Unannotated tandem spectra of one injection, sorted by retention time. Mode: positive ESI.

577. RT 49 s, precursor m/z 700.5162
(86.0992 2)
(98.9848 1)
(146.9842 3)
(184.0811 100)
(450.3005 1)
(460.9255 1)
(482.3434 1)
(495.4627 3)
(509.4714 1)
(517.4485 4)
(551.5104 1)
(559.4997 1)
(641.4272 9)
(692.5430 51)
(700.5099 26)

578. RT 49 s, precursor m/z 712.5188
(67.0556 3)
(83.0888 3)
(136.8765 3)
(137.1282 2)
(184.0811 6)
(285.2508 8)
(311.2654 3)
(330.2897 3)
(403.4960 3)
(517.4390 3)
(529.4577 3)
(571.4973 100)
(599.7158 3)
(641.4521 5)
(653.4529 5)
(669.1228 3)
(700.5285 15)
(712.5195 22)

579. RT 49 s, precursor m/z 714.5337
(44.0528 1)
(86.0979 2)
(146.9842 1)
(184.0772 11)
(237.2281 2)
(263.2455 1)
(306.2992 3)
(319.2678 1)
(337.2888 1)
(452.2948 1)
(488.4275 1)
(509.4778 1)
(512.6230 1)
(531.4515 5)
(571.5040 9)
(573.5148 100)
(655.4482 4)
(714.5316 15)

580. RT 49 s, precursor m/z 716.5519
(184.0811 24)
(573.5048 4)
(575.5292 100)
(716.5579 10)

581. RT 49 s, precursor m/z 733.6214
(86.0992 1)
(184.0811 100)
(185.0815 6)

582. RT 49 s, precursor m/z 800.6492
(184.0811 45)
(185.0854 3)
(733.5867 100)
(800.6489 1)

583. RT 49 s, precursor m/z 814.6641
(174.9086 3)
(184.0753 95)
(185.0777 6)
(224.9071 3)
(233.0861 3)
(258.8451 3)
(266.1287 3)
(276.0830 3)
(312.0891 3)
(312.3102 3)
(323.2477 3)
(386.9044 3)
(390.1260 3)
(397.1833 3)
(757.5889 6)
(800.6409 40)
(812.1384 6)
(814.6595 100)

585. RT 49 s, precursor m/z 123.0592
(53.0410 9)
(78.0363 33)
(80.0529 100)
(96.0484 2)
(106.0328 1)
(123.0596 11)

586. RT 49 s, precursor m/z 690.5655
(53.0410 9)
(78.0363 36)
(79.0426 1)
(80.0517 100)
(96.0456 3)
(106.0328 1)
(123.0581 12)
(184.0812 33)
(548.5016 1)
(549.5093 33)

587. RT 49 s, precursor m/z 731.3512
(184.0812 100)
(185.0836 8)

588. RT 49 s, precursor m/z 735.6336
(86.1005 1)
(125.0035 2)
(184.0812 100)
(185.0836 20)
(186.0868 10)
(187.0850 1)
(731.5750 96)

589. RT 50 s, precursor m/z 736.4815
(44.0481 1)
(98.9877 1)
(119.0902 1)
(125.0004 1)
(131.0842 1)
(159.1211 1)
(164.0156 1)
(184.0793 100)
(185.0817 31)
(186.0868 24)
(187.0812 5)
(188.0917 2)
(201.1712 1)
(311.2755 3)
(499.3621 1)
(593.6708 1)
(595.4939 35)
(704.5631 1)

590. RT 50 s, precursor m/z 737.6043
(131.9804 3)
(134.8503 3)
(151.9461 3)
(184.0812 100)
(185.0817 28)
(186.0849 29)
(187.0850 6)
(311.2780 6)
(476.3285 6)
(495.2972 6)
(521.4495 6)
(594.6437 6)
(595.4939 38)
(596.4991 81)
(720.5591 6)
(732.5598 6)
(735.5831 6)
(737.6122 45)

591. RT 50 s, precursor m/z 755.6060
(86.0966 8)
(146.9877 5)
(184.0793 100)
(185.0836 13)
(550.5178 3)
(571.4842 3)
(572.4959 13)
(695.4905 5)
(696.4915 43)
(737.6085 2)

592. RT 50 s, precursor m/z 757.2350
(86.0992 2)
(125.0035 2)
(184.0812 100)
(185.0836 9)
(696.4990 1)
(755.5832 6)

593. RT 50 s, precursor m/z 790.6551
(86.0992 3)
(98.9821 2)
(125.0082 2)
(131.0923 2)
(184.0812 71)
(185.0874 11)
(186.0830 3)
(339.3027 2)
(385.2864 2)
(480.3304 2)
(649.5433 44)
(697.4859 2)
(756.5724 11)
(757.5972 100)
(758.6033 2)
(772.5942 2)
(773.5671 2)
(790.6479 28)

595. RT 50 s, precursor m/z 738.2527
(164.0120 3)
(184.0793 3)
(185.0836 1)
(190.0241 1)
(203.1855 1)
(311.2731 6)
(313.2946 2)
(330.2874 1)
(454.3118 1)
(596.4991 2)
(597.5156 100)
(679.4800 1)
(695.5016 2)

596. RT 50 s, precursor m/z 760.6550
(86.0979 1)
(184.0812 100)
(185.0817 3)
(186.0830 1)

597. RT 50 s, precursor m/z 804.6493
(184.0793 47)
(185.0874 1)
(760.6174 100)

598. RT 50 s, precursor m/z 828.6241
(83.8953 19)
(86.0979 19)
(152.1298 19)
(184.0774 100)
(188.0050 9)
(190.9512 9)
(280.1095 9)
(280.9168 9)
(352.7919 19)
(453.4735 19)
(456.2760 19)
(495.5068 19)
(730.5832 57)
(769.5230 19)
(798.6306 19)
(804.5870 53)
(810.6257 28)
(816.1689 19)

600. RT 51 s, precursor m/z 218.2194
(41.0419 15)
(43.0558 15)
(44.0528 8)
(55.0587 8)
(57.0759 22)
(62.0599 8)
(70.0647 100)
(71.0871 22)
(81.0455 8)
(83.0850 8)
(85.1135 8)
(88.0795 58)
(88.8885 8)
(96.9290 8)
(102.0976 15)
(106.0906 30)
(200.2094 22)
(218.2175 48)

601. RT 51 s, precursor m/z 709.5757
(46.9167 3)
(52.9110 3)
(57.0717 3)
(58.9081 3)
(76.9254 3)
(86.1004 3)
(92.0457 3)
(125.0081 3)
(149.8537 3)
(163.8427 3)
(174.7915 3)
(184.0791 100)
(185.0815 27)
(186.0828 13)
(187.0906 5)
(218.2175 5)
(568.4808 5)
(709.5701 67)

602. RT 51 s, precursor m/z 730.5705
(86.0978 1)
(184.0810 100)
(730.5674 70)

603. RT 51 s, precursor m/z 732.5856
(86.0991 2)
(184.0829 100)
(730.5712 6)
(732.5858 87)

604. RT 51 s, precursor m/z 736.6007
(184.0791 68)
(185.0815 1)
(186.0847 1)
(732.5858 100)
(736.5929 3)

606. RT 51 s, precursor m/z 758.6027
(184.0810 98)
(746.6008 1)
(758.6026 100)

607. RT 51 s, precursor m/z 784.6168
(184.0791 67)
(758.5988 100)
(784.6166 52)

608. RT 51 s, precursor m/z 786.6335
(86.0965 1)
(184.0791 62)
(185.0853 1)
(784.6206 4)
(786.6374 100)

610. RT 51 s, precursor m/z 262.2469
(43.0558 8)
(57.0717 8)
(58.0687 4)
(70.0658 19)
(71.0871 8)
(87.0406 4)
(88.0769 29)
(102.0976 11)
(146.1284 4)
(156.1777 4)
(169.9610 3)
(170.0875 3)
(171.1595 3)
(200.2074 100)
(243.8101 4)
(244.2316 8)
(248.0062 4)
(262.2500 11)

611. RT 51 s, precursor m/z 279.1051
(41.0401 2)
(57.0717 13)
(65.0421 1)
(121.0319 3)
(149.0273 100)
(200.2094 1)
(201.0515 14)
(262.2386 1)
(279.1035 11)

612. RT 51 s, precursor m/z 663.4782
(55.9539 7)
(57.0695 14)
(65.9588 7)
(101.1045 20)
(104.9818 7)
(112.0966 7)
(116.0562 7)
(121.0381 14)
(149.0273 46)
(184.0715 20)
(185.0452 7)
(193.0835 7)
(279.0917 14)
(448.9058 14)
(521.4619 20)
(522.4765 100)
(551.3684 14)
(607.4081 27)

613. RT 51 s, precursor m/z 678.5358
(86.0978 1)
(184.0791 100)
(678.5383 33)

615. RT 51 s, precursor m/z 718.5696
(184.0810 100)
(577.5336 1)
(704.5513 17)
(718.5681 56)

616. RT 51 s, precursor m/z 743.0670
(125.0034 1)
(184.0810 61)
(577.5369 3)
(601.5411 2)
(602.5583 4)
(718.5718 100)

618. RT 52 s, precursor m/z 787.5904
(86.1004 2)
(125.0003 1)
(184.0772 100)
(185.0834 12)
(756.5795 27)

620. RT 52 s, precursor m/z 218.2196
(41.0392 13)
(42.0346 13)
(42.9286 4)
(43.0548 22)
(44.0481 18)
(57.0706 53)
(70.0659 100)
(71.0883 22)
(78.8853 9)
(88.0795 95)
(102.0948 33)
(106.0878 72)
(132.0805 9)
(145.0822 9)
(164.0767 9)
(174.1901 13)
(189.1474 9)
(200.2075 38)

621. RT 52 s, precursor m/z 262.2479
(42.0337 3)
(43.0558 3)
(44.0491 3)
(45.0329 3)
(57.0717 7)
(58.9275 3)
(70.0682 12)
(71.0859 6)
(72.0812 6)
(88.0769 28)
(102.0919 20)
(109.0348 1)
(156.1796 3)
(182.1964 3)
(200.2075 100)
(218.2196 3)
(244.2405 6)
(262.2501 18)

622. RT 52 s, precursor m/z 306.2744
(84.0834 16)
(88.0795 16)
(111.0560 8)
(121.9381 16)
(128.1435 8)
(132.1095 16)
(132.9962 8)
(134.0697 8)
(136.0475 16)
(144.8639 8)
(146.1217 8)
(147.1206 8)
(156.1831 16)
(200.2095 74)
(206.9811 16)
(244.2383 100)
(262.2546 24)
(306.2722 60)

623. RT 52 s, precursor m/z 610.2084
(73.0521 2)
(147.0746 3)
(221.0877 16)
(239.1064 3)
(244.2405 2)
(267.0076 3)
(281.0604 23)
(295.1138 2)
(299.0695 2)
(300.7927 2)
(306.2821 2)
(355.0840 100)
(371.1241 3)
(400.9988 3)
(415.0388 9)
(424.4857 2)
(489.0801 6)
(610.2102 9)

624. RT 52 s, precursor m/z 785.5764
(86.0979 1)
(184.0792 100)
(185.0816 12)
(663.4747 2)
(726.4900 2)
(728.5483 2)

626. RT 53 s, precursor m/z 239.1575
(45.0367 50)
(49.0466 25)
(62.0688 25)
(89.0636 100)
(133.0886 25)
(152.0830 21)
(152.9890 21)
(154.1541 21)
(154.9193 21)
(155.8776 25)
(156.9075 21)
(157.1118 21)
(158.1687 21)
(160.1740 21)
(164.8355 21)
(166.1426 21)
(167.0223 21)
(168.0227 21)

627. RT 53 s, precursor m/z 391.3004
(57.0738 7)
(149.0257 100)
(158.1334 7)
(167.0387 7)
(178.1670 7)
(178.8843 7)
(189.1377 7)
(205.2218 7)
(228.9827 6)
(229.2507 6)
(230.1325 6)
(231.2852 6)
(232.9746 6)
(236.7436 6)
(308.2356 7)
(310.3042 7)
(310.8541 7)
(375.3950 13)

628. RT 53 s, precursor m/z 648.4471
(149.0274 20)
(184.0792 100)
(202.9070 20)
(212.8471 20)
(230.1964 20)
(269.1959 40)
(302.0395 20)
(344.1190 20)
(427.1915 17)
(460.1867 20)
(469.9638 17)
(494.2623 20)
(507.4624 20)
(520.2850 20)
(595.4216 20)
(604.5992 20)
(608.5138 20)
(648.4404 60)

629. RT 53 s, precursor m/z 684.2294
(100.0279 15)
(100.9252 15)
(108.0582 15)
(133.0935 15)
(141.9959 15)
(147.0695 15)
(164.0155 15)
(165.1080 15)
(177.9794 15)
(221.0961 46)
(260.9227 30)
(267.0099 30)
(341.0288 46)
(355.0973 30)
(415.0588 30)
(429.1049 100)
(648.4547 30)
(684.2247 46)

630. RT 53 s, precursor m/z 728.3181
(86.1018 2)
(146.9843 2)
(184.0792 100)
(355.0840 2)
(429.1049 2)
(523.4891 2)
(545.4973 1)
(587.5366 3)
(669.4866 5)
(684.2542 1)
(726.2741 1)

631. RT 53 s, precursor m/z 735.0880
(86.0953 3)
(98.9863 1)
(125.0019 2)
(184.0811 100)
(185.0816 24)
(186.0848 16)
(187.0869 1)
(728.5483 6)

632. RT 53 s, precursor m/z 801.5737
(56.0454 2)
(60.0657 2)
(80.9760 2)
(86.1031 2)
(87.1049 2)
(98.9849 2)
(104.1082 2)
(107.9808 2)
(184.0792 77)
(185.0816 23)
(186.0848 6)
(497.3541 4)
(734.5922 73)
(735.5981 100)
(742.4941 4)
(757.5853 4)
(783.5112 4)
(801.5839 42)

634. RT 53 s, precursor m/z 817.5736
(79.8732 7)
(88.0466 7)
(184.0754 37)
(185.0797 7)
(208.1960 7)
(258.1086 7)
(263.0769 7)
(264.2178 7)
(297.1501 15)
(325.3686 7)
(344.7893 7)
(349.1085 7)
(426.3380 7)
(457.8532 7)
(480.0869 7)
(771.4927 15)
(799.5599 15)
(810.6374 100)

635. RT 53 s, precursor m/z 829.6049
(46.9533 6)
(70.0529 6)
(88.9403 6)
(184.0773 19)
(217.0130 6)
(254.0179 6)
(266.2847 6)
(268.9331 6)
(319.3884 6)
(360.3389 6)
(383.4045 6)
(418.5017 6)
(419.6669 6)
(447.4036 6)
(477.0678 13)
(489.5215 6)
(817.6227 19)
(829.5931 100)

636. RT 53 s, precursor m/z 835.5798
(132.1612 3)
(170.9262 3)
(182.8077 3)
(184.0792 100)
(185.0759 9)
(197.0839 3)
(198.2101 3)
(201.0157 3)
(222.1065 6)
(227.1172 3)
(286.9720 3)
(289.9699 3)
(294.1658 3)
(529.4579 6)
(771.5513 12)
(773.5942 6)
(789.5455 6)
(829.6053 12)

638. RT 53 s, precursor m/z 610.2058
(73.0473 3)
(147.0695 4)
(149.0446 1)
(184.0831 1)
(221.0941 19)
(239.1022 2)
(267.0077 5)
(281.0605 20)
(295.1164 3)
(299.0721 1)
(325.0039 1)
(355.0842 100)
(371.1243 3)
(401.0046 8)
(415.0476 15)
(489.0834 8)
(577.1593 4)
(610.2070 12)

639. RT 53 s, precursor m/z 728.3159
(86.0979 3)
(184.0793 100)
(545.4811 1)
(587.5369 5)
(669.4506 5)

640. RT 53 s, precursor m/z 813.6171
(146.8259 4)
(184.0793 70)
(185.0836 8)
(186.0791 4)
(211.9665 4)
(324.9481 4)
(362.2785 4)
(587.5505 4)
(620.9604 4)
(630.5436 4)
(669.4978 6)
(688.8538 4)
(728.5449 48)
(733.5721 14)
(754.5368 11)
(756.5919 11)
(758.5879 8)
(813.6135 100)

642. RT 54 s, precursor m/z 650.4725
(47.0063 7)
(47.9378 7)
(57.9274 7)
(88.9443 7)
(184.0812 100)
(185.0817 7)
(189.0934 7)
(223.8358 7)
(228.7978 7)
(306.6981 7)
(316.2018 7)
(343.6839 7)
(353.3359 7)
(367.0285 7)
(388.8588 7)
(412.2864 7)
(425.9784 7)
(650.4786 34)

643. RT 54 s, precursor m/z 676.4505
(104.1097 1)
(125.0051 2)
(184.0793 100)
(372.3544 1)
(435.8153 1)
(535.4965 5)
(650.5073 1)
(671.0623 1)

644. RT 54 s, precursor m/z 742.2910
(95.0881 2)
(123.1189 2)
(125.0004 2)
(171.0329 1)
(184.0774 46)
(196.0751 2)
(290.3268 2)
(337.2865 2)
(476.3255 2)
(478.3090 2)
(535.4997 3)
(559.4968 2)
(599.5408 2)
(600.5356 2)
(601.5417 100)
(676.5416 10)
(683.4313 10)
(724.5371 2)

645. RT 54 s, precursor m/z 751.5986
(184.0793 61)
(185.0836 21)
(186.0926 7)
(193.0583 7)
(194.1651 7)
(200.0983 7)
(210.9426 7)
(245.1970 7)
(267.0881 7)
(297.3175 7)
(343.8689 7)
(497.3637 14)
(601.5383 52)
(610.5022 14)
(683.4496 14)
(733.5759 14)
(742.5711 35)
(751.5942 100)

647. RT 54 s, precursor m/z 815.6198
(184.0774 55)
(185.0817 9)
(210.1942 5)
(210.9304 5)
(219.7691 5)
(238.1296 5)
(244.1616 5)
(245.7607 5)
(251.9214 5)
(262.0568 5)
(294.9305 9)
(345.9465 9)
(482.6957 9)
(565.7604 9)
(576.5179 9)
(723.9924 9)
(810.6258 33)
(815.6111 100)

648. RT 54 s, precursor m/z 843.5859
(167.1005 7)
(167.8971 7)
(184.0755 29)
(185.0836 7)
(207.0722 7)
(212.1384 7)
(242.9093 7)
(250.0778 7)
(251.8344 7)
(252.8904 7)
(260.1243 7)
(260.7503 7)
(290.0658 7)
(297.7466 7)
(556.7610 14)
(815.1857 14)
(815.6392 53)
(843.5887 100)

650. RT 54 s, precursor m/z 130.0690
(41.0393 3)
(42.0374 1)
(43.0217 3)
(49.0063 1)
(50.0139 1)
(51.0258 3)
(53.0400 4)
(56.0508 1)
(68.0514 3)
(69.0568 1)
(71.0161 1)
(72.0443 1)
(74.0295 3)
(77.0390 31)
(102.0494 6)
(103.0556 36)
(128.0561 4)
(130.0694 100)

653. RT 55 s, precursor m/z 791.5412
(80.9343 7)
(156.1903 7)
(184.0737 70)
(185.0742 7)
(198.2360 7)
(344.9437 7)
(390.0683 7)
(413.0632 7)
(443.2551 7)
(606.1697 7)
(627.6149 7)
(649.5403 17)
(650.5471 100)
(651.5620 7)
(736.5407 10)
(759.6067 13)
(773.5287 7)
(774.5726 17)

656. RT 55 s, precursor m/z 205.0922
(43.0180 100)
(45.0207 50)
(47.9087 50)
(49.9404 50)
(51.0740 50)
(59.9482 50)
(60.9853 50)
(79.0352 50)
(80.9027 50)
(91.0307 50)
(97.0593 50)
(97.8918 50)
(99.0101 50)
(103.0414 50)
(129.1207 100)
(144.0836 100)
(146.0607 100)
(177.0004 100)

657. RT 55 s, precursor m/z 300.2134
(45.0349 65)
(55.0546 2)
(56.0529 2)
(67.0557 4)
(69.0696 3)
(81.0697 3)
(83.0890 3)
(87.0447 2)
(89.0623 100)
(93.0707 2)
(96.0843 2)
(97.1036 2)
(133.0904 24)
(177.1164 2)
(187.1121 2)
(252.2786 4)
(264.2730 4)
(282.2872 6)

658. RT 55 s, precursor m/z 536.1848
(73.0485 9)
(89.0597 5)
(147.0696 37)
(149.0481 8)
(170.8235 2)
(186.2403 2)
(207.0379 3)
(221.0900 9)
(223.0713 5)
(281.0631 100)
(297.0851 4)
(299.0723 11)
(323.8245 2)
(326.9756 11)
(341.0292 18)
(359.0386 3)
(415.0479 29)
(503.1319 17)

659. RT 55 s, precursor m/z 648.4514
(47.0632 7)
(147.0696 7)
(180.8125 4)
(181.8875 4)
(184.0775 100)
(188.0263 4)
(195.0474 4)
(202.9553 4)
(203.1976 4)
(203.8352 4)
(204.1845 4)
(281.0655 11)
(415.0450 14)
(503.1288 7)
(537.7920 7)
(560.2953 7)
(616.1374 7)
(628.4848 7)

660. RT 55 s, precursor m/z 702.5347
(86.0993 1)
(125.0036 1)
(184.0794 100)
(561.5101 15)
(702.5358 47)

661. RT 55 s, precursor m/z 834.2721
(86.9490 5)
(125.0036 5)
(175.1059 3)
(180.2310 3)
(184.0794 100)
(185.0761 5)
(202.0514 3)
(202.9393 3)
(355.0792 8)
(356.0862 5)
(357.0840 5)
(407.9664 5)
(561.5135 20)
(633.1653 5)
(702.5284 49)
(716.8636 5)
(768.0000 5)
(834.2637 10)

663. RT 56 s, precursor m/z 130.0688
(41.0411 4)
(42.0356 4)
(43.9084 4)
(44.0519 4)
(46.0678 4)
(46.9235 4)
(47.9378 4)
(68.0503 4)
(70.0671 8)
(77.0402 67)
(84.0474 4)
(88.1047 4)
(89.0013 4)
(103.0556 44)
(105.0439 4)
(121.9072 4)
(128.0546 8)
(130.0694 100)

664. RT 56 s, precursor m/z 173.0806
(43.0199 15)
(64.0385 15)
(67.0592 30)
(71.0647 15)
(74.0271 15)
(76.0222 30)
(77.0390 15)
(91.0548 30)
(96.0967 15)
(103.0371 30)
(117.0608 30)
(118.0665 100)
(118.8420 15)
(128.0530 46)
(130.0646 61)
(145.0756 30)
(146.0624 30)
(171.0550 30)

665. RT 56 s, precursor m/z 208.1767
(45.0349 18)
(55.0192 18)
(56.0676 18)
(57.0346 36)
(59.0506 71)
(69.0731 36)
(79.0540 18)
(82.0648 36)
(91.0562 100)
(105.0756 36)
(106.0749 18)
(117.0790 18)
(120.0800 36)
(125.9292 18)
(126.0570 18)
(190.1637 71)
(193.1502 36)
(208.1800 89)

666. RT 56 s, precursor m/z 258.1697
(42.9250 7)
(57.0718 7)
(61.0369 7)
(70.0660 100)
(86.0836 7)
(90.0638 15)
(91.0575 15)
(93.0653 7)
(97.1036 7)
(105.0367 15)
(117.0577 7)
(131.0844 7)
(133.8275 7)
(135.1231 7)
(142.1150 7)
(144.0870 29)
(155.0140 7)
(171.0679 7)

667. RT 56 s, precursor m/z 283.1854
(45.0349 94)
(77.9669 17)
(81.0659 17)
(89.0610 100)
(90.1039 17)
(92.9379 17)
(95.0854 17)
(104.0868 17)
(107.8568 17)
(114.9673 34)
(119.0381 17)
(130.9187 17)
(136.0772 17)
(143.0918 17)
(144.0583 17)
(192.9608 17)
(197.0960 17)
(212.1365 17)

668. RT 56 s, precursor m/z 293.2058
(60.0299 50)
(84.8999 50)
(91.0562 100)
(92.8729 100)
(101.0666 50)
(109.0819 50)
(127.1307 50)
(133.9315 50)
(136.0608 50)
(149.0276 50)
(150.0570 50)
(171.0036 50)
(174.1662 50)
(203.0194 43)
(203.1576 43)
(222.2618 50)
(255.8133 50)
(273.0630 50)

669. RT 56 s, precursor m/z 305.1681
(73.0353 100)
(74.0586 100)
(97.0635 100)
(99.8762 100)
(101.1160 100)
(107.8568 100)
(111.0088 100)
(119.9076 100)
(138.0301 100)
(145.9147 100)
(187.7952 100)
(196.1599 100)
(199.0462 100)
(223.9853 100)
(273.0468 100)
(273.2814 100)
(275.1688 100)
(286.8033 100)

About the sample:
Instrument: ABI Sciex 6600 TripleTOF
Run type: pooled QC
Sample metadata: sample source: MCF-7 cell; material: Breast cancer cells; chromatography: Reversed phase; ACQUITY UPLC BEH Amide (100 x 2.1mm,1.7um); treatment: quality control
Study: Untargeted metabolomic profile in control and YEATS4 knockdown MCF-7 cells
